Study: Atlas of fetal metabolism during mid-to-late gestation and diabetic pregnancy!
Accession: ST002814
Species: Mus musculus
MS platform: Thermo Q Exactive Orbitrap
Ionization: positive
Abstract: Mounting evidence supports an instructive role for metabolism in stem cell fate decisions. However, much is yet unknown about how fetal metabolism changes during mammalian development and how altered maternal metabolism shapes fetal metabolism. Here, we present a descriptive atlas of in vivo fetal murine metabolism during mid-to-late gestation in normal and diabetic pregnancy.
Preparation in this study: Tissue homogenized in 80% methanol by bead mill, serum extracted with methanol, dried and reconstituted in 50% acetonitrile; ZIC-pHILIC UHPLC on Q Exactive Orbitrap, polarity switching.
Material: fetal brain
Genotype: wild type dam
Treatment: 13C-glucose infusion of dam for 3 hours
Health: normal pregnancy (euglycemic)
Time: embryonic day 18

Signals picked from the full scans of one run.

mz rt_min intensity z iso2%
693.8130 18.45 1.0e4 - -
118.1002 18.45 5.8e3 - -
732.8002 18.51 2.8e4 - -
816.7819 18.51 2.4e4 - -
682.8224 18.51 2.0e4 - -
640.8311 18.51 1.7e4 - -
671.8310 18.51 1.6e4 - -
128.9366 18.51 1.3e4 - -
629.8407 18.51 1.2e4 - -
108.0807 18.51 5.7e3 - -
290.8827 18.56 7.9e4 - -
334.8723 18.56 7.6e4 - -
542.8545 18.56 5.2e4 - -
396.8724 18.56 4.9e4 - -
356.8540 18.56 4.4e4 - -
648.8182 18.56 3.8e4 - -
564.8364 18.56 3.1e4 - -
396.8465 18.56 2.8e4 - -
418.8545 18.56 2.6e4 - -
480.8546 18.56 2.2e4 - -
586.8179 18.56 1.8e4 - -
710.8181 18.56 1.4e4 - -
250.8905 18.63 1.6e5 - -
312.8905 18.63 8.4e4 - -
350.8462 18.63 5.5e4 - -
228.9089 18.63 2.8e4 - -
290.9087 18.63 2.8e4 - -
186.9174 18.63 2.4e4 - -
374.8906 18.63 2.2e4 - -
268.9009 18.63 1.6e4 - -
224.9114 18.63 1.4e4 - -
84.9115 18.63 1.4e4 - -
266.8644 18.68 1.5e5 - -
328.8644 18.68 7.1e4 - -
306.8567 18.68 5.1e4 - -
428.8202 18.68 3.5e4 - -
412.8462 18.68 3.3e4 - -
212.1036 18.68 2.5e4 - -
268.8625 18.68 2.1e4 - -
272.0317 18.68 1.7e4 - -
390.8646 18.68 1.7e4 - -
212.1786 18.68 1.4e4 - -
228.0058 18.68 9.1e3 - -
200.9345 18.68 7.6e3 - -
125.0376 18.68 6.7e3 - -
590.7763 18.74 4.7e4 - -
202.8912 18.74 4.3e4 - -
366.8202 18.74 3.9e4 - -
322.8306 18.74 3.8e4 - -
244.8826 18.74 3.7e4 - -
306.8826 18.74 3.6e4 - -
628.7319 18.74 3.3e4 - -
728.6872 18.74 2.7e4 - -
406.8385 18.74 2.1e4 - -
404.7758 18.74 1.3e4 - -
592.7741 18.74 1.1e4 - -
136.9457 18.74 9.0e3 - -
178.9024 18.74 8.5e3 - -
282.8383 18.79 1.4e5 - -
344.8383 18.79 7.3e4 - -
444.7942 18.79 4.9e4 - -
382.7941 18.79 4.3e4 - -
284.8364 18.79 3.0e4 - -
212.1050 18.79 2.8e4 - -
506.7946 18.79 2.5e4 - -
544.7504 18.79 2.5e4 - -
608.7485 18.79 1.9e4 - -
346.8362 18.79 1.7e4 - -
446.7921 18.79 1.6e4 - -
828.6432 18.79 1.6e4 - -
928.5990 18.79 1.1e4 - -
384.7919 18.79 1.1e4 - -
626.7232 18.79 1.0e4 - -
675.7050 18.79 1.0e4 - -
122.9452 18.85 1.2e5 - -
606.7503 18.85 4.9e4 - -
80.9541 18.85 3.6e4 - -
644.7059 18.85 3.5e4 1 53
338.8046 18.85 2.6e4 - -
160.9078 18.85 1.9e4 - -
706.7057 18.85 1.9e4 - -
94.9195 18.85 1.6e4 - -
746.6608 18.85 1.6e4 - -
160.8790 18.85 1.5e4 - -
582.7060 18.85 9.6e3 - -
653.6913 18.85 9.3e3 - -
682.6605 18.85 9.3e3 - -
634.7142 18.85 8.2e3 - -
200.9204 18.85 8.0e3 - -
340.8030 18.85 7.5e3 - -
708.7036 18.85 7.4e3 - -
864.5903 18.85 6.8e3 - -
149.0592 18.85 6.8e3 - -
322.8565 18.91 1.3e5 - -
218.8650 18.91 9.9e4 - -
522.7685 18.91 5.1e4 - -
462.7661 18.91 3.1e4 - -
324.8543 18.91 3.0e4 - -
722.6791 18.91 2.9e4 - -
744.6613 18.91 2.8e4 - -
421.1715 18.91 2.5e4 - -
860.5920 18.91 2.2e4 - -
844.6175 18.91 1.9e4 - -
944.5743 18.91 1.4e4 - -
652.6923 18.91 1.3e4 - -
806.6619 18.91 1.2e4 - -
482.7505 18.91 1.2e4 - -
846.6162 18.91 1.1e4 - -
683.6921 18.91 1.1e4 - -
124.9433 18.91 1.1e4 - -
436.7235 18.91 1.0e4 - -
198.8979 18.91 1.0e4 - -
176.8437 18.91 9.8e3 - -
702.6693 18.91 9.7e3 - -
592.7231 18.91 9.5e3 - -
81.9881 18.91 8.8e3 - -
380.7823 18.91 8.8e3 - -
784.6133 18.91 8.0e3 - -
139.9775 18.91 7.7e3 - -
764.6333 18.91 7.0e3 - -
314.7859 18.96 1.7e5 - -
238.8746 18.96 1.5e5 - -
360.8122 18.96 1.5e5 - -
140.9170 18.96 1.1e5 - -
288.0055 18.96 1.1e5 - -
438.7863 18.96 9.5e4 - -
243.9796 18.96 9.4e4 - -
180.8708 18.96 8.7e4 - -
476.7421 18.96 8.4e4 - -
622.7241 18.96 7.9e4 - -
460.7681 18.96 7.9e4 - -
277.0937 18.96 7.4e4 1 -
378.7840 18.96 7.2e4 - -
234.8389 18.96 7.2e4 - -
300.8102 18.96 6.7e4 - -
538.7422 18.96 6.4e4 - -
79.9900 18.96 6.4e4 - -
422.8124 18.96 5.8e4 - -
316.7839 18.96 5.6e4 - -
660.6797 18.96 5.3e4 1 64
262.8546 18.96 5.1e4 - -
398.7682 18.96 5.0e4 - -
362.8100 18.96 4.7e4 - -
414.7424 18.96 3.9e4 - -
624.7222 18.96 3.8e4 - -
354.7782 18.96 3.4e4 - -
440.7842 18.96 3.3e4 - -
640.6964 18.96 3.3e4 1 48
240.8726 18.96 3.3e4 - -
738.6531 18.96 2.6e4 - -
540.7403 18.96 2.5e4 - -
524.7665 18.96 2.2e4 - -
400.7662 18.96 2.1e4 - -
160.9234 18.96 2.0e4 - -
290.0034 18.96 1.8e4 - -
98.9260 18.96 1.7e4 - -
222.9010 18.96 1.5e4 - -
164.8970 18.96 1.5e4 - -
498.7242 18.96 1.5e4 - -
798.5910 18.96 1.4e4 - -
424.8102 18.96 1.4e4 - -
782.6164 18.96 1.4e4 - -
160.9063 18.96 1.4e4 - -
598.6796 18.96 1.3e4 - -
280.8266 18.96 1.3e4 - -
724.6786 18.96 1.2e4 1 87
372.7502 18.96 1.2e4 - -
960.5493 18.96 1.1e4 - -
649.6879 18.96 1.1e4 - -
876.5653 18.96 1.1e4 - -
882.5712 18.96 1.1e4 - -
420.7504 18.96 1.0e4 - -
753.6473 18.96 1.0e4 - -
946.5720 18.96 1.0e4 - -
610.7014 18.96 1.0e4 - -
619.6872 18.96 9.3e3 - -
600.7092 18.96 9.1e3 - -
791.6341 18.96 9.1e3 - -
603.7140 18.96 8.9e3 - -
733.6692 18.96 8.7e3 - -
962.5453 18.96 8.7e3 - -
800.5880 18.96 8.7e3 - -
351.1298 18.96 8.5e3 - -
160.8918 18.96 8.4e3 - -
903.5801 18.96 8.0e3 - -
350.0055 18.96 8.0e3 - -
591.7235 18.96 6.5e3 - -
638.6978 19.02 6.4e4 - -
198.9221 19.02 6.2e4 - -
232.0394 19.02 5.2e4 - -
760.6356 19.02 3.6e4 1 53
137.9798 19.02 3.6e4 - -
478.7401 19.02 3.6e4 - -
560.7240 19.02 3.3e4 - -
176.8834 19.02 3.1e4 - -
676.6534 19.02 3.1e4 1 56
370.7522 19.02 2.3e4 - -
176.8505 19.02 2.2e4 - -
94.9329 19.02 1.9e4 - -
416.7400 19.02 1.8e4 - -
